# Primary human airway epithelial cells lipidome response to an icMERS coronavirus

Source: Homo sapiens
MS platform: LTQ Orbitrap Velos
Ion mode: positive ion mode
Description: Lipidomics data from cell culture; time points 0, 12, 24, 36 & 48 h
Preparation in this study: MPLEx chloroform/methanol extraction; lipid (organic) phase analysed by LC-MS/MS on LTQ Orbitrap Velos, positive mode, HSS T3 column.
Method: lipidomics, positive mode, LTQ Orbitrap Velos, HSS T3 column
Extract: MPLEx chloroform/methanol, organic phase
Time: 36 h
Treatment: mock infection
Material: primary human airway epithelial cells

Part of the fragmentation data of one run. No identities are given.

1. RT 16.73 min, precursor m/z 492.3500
303.1811  100
375.2511  65
363.2726  14
405.2486  13
184.0731  12
364.2769  11
140.1429  8
291.1920  7
321.1911  6
380.2763  5

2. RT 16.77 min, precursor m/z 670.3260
653.3967  100
635.3622  39
607.4027  35
652.5263  29
610.3030  9
372.1866  9
612.4371  8
614.2828  7
572.4572  7
585.3532  6

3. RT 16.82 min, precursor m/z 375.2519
291.1940  100
375.2513  100
274.1674  10
318.1812  8
259.1440  6

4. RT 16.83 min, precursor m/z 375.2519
291.2014  100
274.1537  76
259.1274  29
318.1713  18
317.2276  17
292.2379  7
331.2346  6
357.2574  5

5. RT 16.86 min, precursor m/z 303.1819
246.8288  100
285.2274  55
219.0504  33
220.1130  20
257.2277  11
201.1147  11
135.0558  10
243.2101  8
149.1018  6
275.2066  6

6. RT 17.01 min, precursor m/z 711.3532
693.4280  100
653.4216  82
582.5271  65
581.5165  62
694.5441  53
613.4801  31
651.4611  29
702.9918  21
667.3235  21
635.4645  17

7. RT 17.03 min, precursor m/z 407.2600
377.3166  100
305.2183  86
389.3700  55
304.2388  50
303.2121  25
169.0002  11
376.3691  9
361.3772  6
375.3976  5

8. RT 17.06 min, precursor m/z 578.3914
523.2526  100
174.1178  53
156.1130  32
405.3005  31
560.4012  26
561.4143  11
518.3483  5
543.5037  5
265.2528  4

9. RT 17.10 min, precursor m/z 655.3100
599.3167  100
543.2343  11
598.3691  10
637.4099  5

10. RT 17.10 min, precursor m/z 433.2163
193.1006  100
105.0334  28
98.9842  15
115.0541  11

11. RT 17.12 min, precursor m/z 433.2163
415.2113  100
105.0062  35
309.1527  29
313.2334  8
320.9344  6
193.1134  6
416.2541  5

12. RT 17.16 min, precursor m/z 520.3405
502.3655  100
183.9831  99
503.3187  15
511.9005  5

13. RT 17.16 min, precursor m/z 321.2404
321.2394  100
109.1012  19
137.0960  17
123.1167  15
121.1011  12
95.0856  11
139.1116  8
293.1532  8
151.1116  7
135.1171  7

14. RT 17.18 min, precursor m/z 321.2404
303.2291  100
285.3444  13
191.2120  9
263.3089  9
209.1676  8
151.0990  8
109.1330  8
177.1469  7
163.1421  7
149.1876  7

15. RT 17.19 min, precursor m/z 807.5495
647.4272  100
665.4349  22
749.4916  20
731.4862  20
563.3694  11
106.8868  8
586.0812  6
720.4705  6
350.6975  6
591.3654  6

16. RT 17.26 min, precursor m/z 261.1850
243.1200  100
177.0270  73
163.1214  63
205.1549  59
149.0608  43
191.0827  38
135.0807  32
203.2003  18
217.1253  14
201.0346  12

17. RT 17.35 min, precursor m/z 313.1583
295.1948  100
217.1301  77
235.1486  24
91.0202  19
284.3442  16
149.0479  11
257.2646  7

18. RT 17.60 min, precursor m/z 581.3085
563.3721  100
339.2617  28
525.2307  15
564.3931  7
562.6243  7
572.6996  5

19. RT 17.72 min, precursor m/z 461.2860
443.3234  100
405.3158  33
444.3239  29
403.2567  21
446.2329  17
442.5137  15
425.3738  14
404.3410  11
287.1688  11
401.2377  11

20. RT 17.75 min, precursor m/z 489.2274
383.1816  100
293.0870  79
369.2071  78
105.0427  35
229.0728  35
377.2897  24
265.0817  22
118.9945  21
233.1662  20
471.2229  19

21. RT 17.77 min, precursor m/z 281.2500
263.2354  100
245.1961  18
235.1933  15
207.0755  5
264.1044  4

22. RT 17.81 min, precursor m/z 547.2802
531.5097  100
530.4361  93
184.0871  46
461.4569  37
462.5103  23
435.4644  20
436.3545  19
489.3242  9
529.5255  8
443.3607  7

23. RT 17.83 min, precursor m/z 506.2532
419.4036  100
489.2925  71
488.4749  62
265.2212  21
478.3885  12
446.3629  11
448.3107  9
421.2742  9
363.3146  8
447.3793  7

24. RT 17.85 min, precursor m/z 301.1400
301.1409  100
283.3530  90
282.3349  32
245.1910  20
273.2021  17
217.2468  16
284.2199  16
240.2225  15
140.1429  14
149.1047  13

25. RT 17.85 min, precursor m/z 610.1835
355.0697  100
285.0094  29
221.0840  28
299.0616  21
149.0448  16
239.0945  16
281.0513  12
415.0363  10
400.9845  9
418.9950  8

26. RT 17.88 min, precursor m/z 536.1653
299.0617  100
149.0448  66
281.0511  63
344.9762  34
167.0553  19
415.0365  17
359.0287  13
221.0841  11
225.0430  8
223.0635  8

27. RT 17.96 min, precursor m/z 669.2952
621.3568  100
613.3019  71
565.2827  28
652.4633  16
286.9907  16
595.3340  15
651.3817  13
489.3723  8
539.3029  6
611.5086  6

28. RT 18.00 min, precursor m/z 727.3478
216.1225  100
228.1227  91
217.1264  52
123.1166  39
229.1261  37
298.2015  17
299.2025  16
512.3026  16
310.1996  15
124.1198  12

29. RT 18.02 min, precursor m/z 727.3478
709.7719  100
667.4327  71
628.7024  65
216.0853  64
500.4520  53
708.6653  53
512.5375  51
669.5167  48
629.6240  37
511.8377  36

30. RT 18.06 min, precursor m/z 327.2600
207.1005  100
169.1105  39
309.2118  36
225.1876  10
205.1888  10
267.2323  7
249.1826  7
251.0112  6
214.2309  5
295.3044  4

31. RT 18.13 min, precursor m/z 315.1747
117.0962  100
193.1750  14
297.2339  10
195.0898  5

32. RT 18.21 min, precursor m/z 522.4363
184.0730  100
104.1070  40
145.1221  31
185.0770  22
186.0767  16
461.2045  14
167.9794  12
185.9901  6
437.2044  6
105.1105  5

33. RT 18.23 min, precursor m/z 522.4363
505.4258  100
289.1338  21
504.5770  13
145.0475  13
433.2565  7
361.2753  6
217.0301  5

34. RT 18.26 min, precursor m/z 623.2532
567.1896  100
623.2520  42
393.0860  31
525.1796  15
175.1115  15
449.1486  15
255.0776  14
369.1826  12
313.1197  9
581.2416  8

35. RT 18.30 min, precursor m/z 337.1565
319.2789  100
301.2223  14
281.0583  11
291.3069  9
320.1614  8
279.2665  8
277.2140  6
263.2933  6
109.1359  6
235.2442  5

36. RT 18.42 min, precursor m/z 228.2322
211.1805  100
210.1187  91
193.1999  73
175.1157  36
128.0525  31
169.2122  26
186.1478  11
200.2305  9
197.2355  4

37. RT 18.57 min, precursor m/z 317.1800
118.0663  100
117.0631  91
299.2412  39
119.0831  24
195.1495  16
194.1315  14
271.1573  8
193.1215  7
300.2997  7
261.1202  6

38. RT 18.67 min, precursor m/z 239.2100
221.2157  100
182.1345  30
222.2157  28
124.1167  13
138.1390  12
196.1433  12
167.1366  11
139.1077  10
164.1544  9
166.1384  8

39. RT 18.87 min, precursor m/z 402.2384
318.2033  100
384.2758  55
385.2054  45
383.3389  31
365.3625  12
342.4130  10
367.2930  8
356.2869  7
393.3539  6
319.3142  6

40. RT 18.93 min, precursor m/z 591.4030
533.3888  100
574.4368  35
573.2869  6
532.5413  5
531.4199  5

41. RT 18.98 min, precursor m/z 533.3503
515.4777  100
473.2711  47
477.3401  39
516.3826  35
475.3533  27
459.2746  20
497.4042  19
393.2994  15
457.4310  14
474.2469  13

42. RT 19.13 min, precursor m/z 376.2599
358.3150  100
359.2696  40
293.2666  30
302.3496  12
292.3184  11
341.2380  10
320.2097  10
212.1756  6
294.2824  5
219.0797  5

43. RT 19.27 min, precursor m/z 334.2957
131.0632  100
113.0524  36
316.2708  18
83.1019  16
317.1797  14
85.1168  8
212.1484  5
71.0971  5
99.1089  4
211.1729  4

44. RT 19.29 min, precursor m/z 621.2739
621.2731  100
565.2108  93
509.1486  15
433.1178  11
377.0549  5

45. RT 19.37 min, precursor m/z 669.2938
621.3281  100
613.3028  18
651.4395  16
595.2766  12
194.9498  10
652.4432  7
571.5612  4
611.4240  4
609.3839  4

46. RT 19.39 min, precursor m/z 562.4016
545.4166  100
544.4861  74
504.4728  39
543.8525  31
475.4218  28
502.3234  21
527.4076  21
532.2345  15
450.4704  13
517.5740  12

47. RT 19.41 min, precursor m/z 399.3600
296.3089  100
299.1735  53
381.2595  12
341.3167  11
199.0123  7
255.1606  7
297.2429  4

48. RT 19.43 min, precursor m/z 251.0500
233.1952  100
154.1878  54
123.1531  12
191.2233  11
117.0981  10
193.1209  10
223.1999  10
215.2500  9
124.1378  9
234.2853  8

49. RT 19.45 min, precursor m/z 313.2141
285.3069  100
295.2413  89
284.3163  80
271.2234  33
253.2661  22
239.2434  20
115.0851  18
277.2964  17
257.1967  15
268.2848  11

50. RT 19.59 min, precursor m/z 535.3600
535.3632  100
475.3005  73
517.4927  32
477.2747  11
518.4114  11
476.2592  10
479.3285  6
503.3880  5
499.4305  5
491.5102  4

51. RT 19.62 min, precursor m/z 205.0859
149.0999  100
187.2253  73
135.1158  52
163.1708  31
177.1796  19
164.0944  15
95.1232  11
105.1459  11
188.2075  10
145.1721  9

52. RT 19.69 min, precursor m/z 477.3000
102.1277  100
243.1350  27
314.2766  25
120.9660  16
365.1770  14
364.2815  12
313.2737  12
164.0081  11
364.1751  9
434.2335  7

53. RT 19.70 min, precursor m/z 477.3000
421.2963  100
420.3434  31
459.4266  11
419.3600  9
365.2350  7
364.2975  7
433.2753  5

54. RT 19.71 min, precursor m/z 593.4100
405.0861  100
195.0373  21
535.2395  21
473.2645  21
425.4761  15
268.0688  15
140.0276  15
163.8563  14
175.8961  14
582.8094  13

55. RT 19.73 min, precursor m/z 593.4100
535.3701  100
575.3514  31
534.4124  21
533.4346  14
576.4153  12
495.3962  6
519.3714  5
473.3959  5
503.7707  5
557.3059  4

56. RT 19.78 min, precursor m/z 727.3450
639.4850  100
640.3629  78
709.6268  67
710.5770  59
667.5370  55
669.4650  38
371.2720  32
629.5252  31
628.5685  28
668.6926  25

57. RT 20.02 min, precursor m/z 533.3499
515.4484  100
477.3239  88
475.3562  81
392.3141  68
516.3919  64
421.2766  36
473.4469  33
524.9273  19
514.4980  18
136.0538  16

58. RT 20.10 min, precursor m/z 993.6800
184.0730  100
104.1070  80
497.3422  57
498.3444  40
496.3389  39
185.0766  19
105.1102  15
479.3318  11
478.3277  7
186.0775  7

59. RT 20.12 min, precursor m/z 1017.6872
184.0731  100
496.3391  26
104.1071  19
522.3552  7
478.3283  4

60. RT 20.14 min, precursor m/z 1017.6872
522.4252  100
496.3903  94
625.5446  43
478.4319  16
504.4886  10
510.4959  8
679.4523  7
536.4520  7
497.1770  6
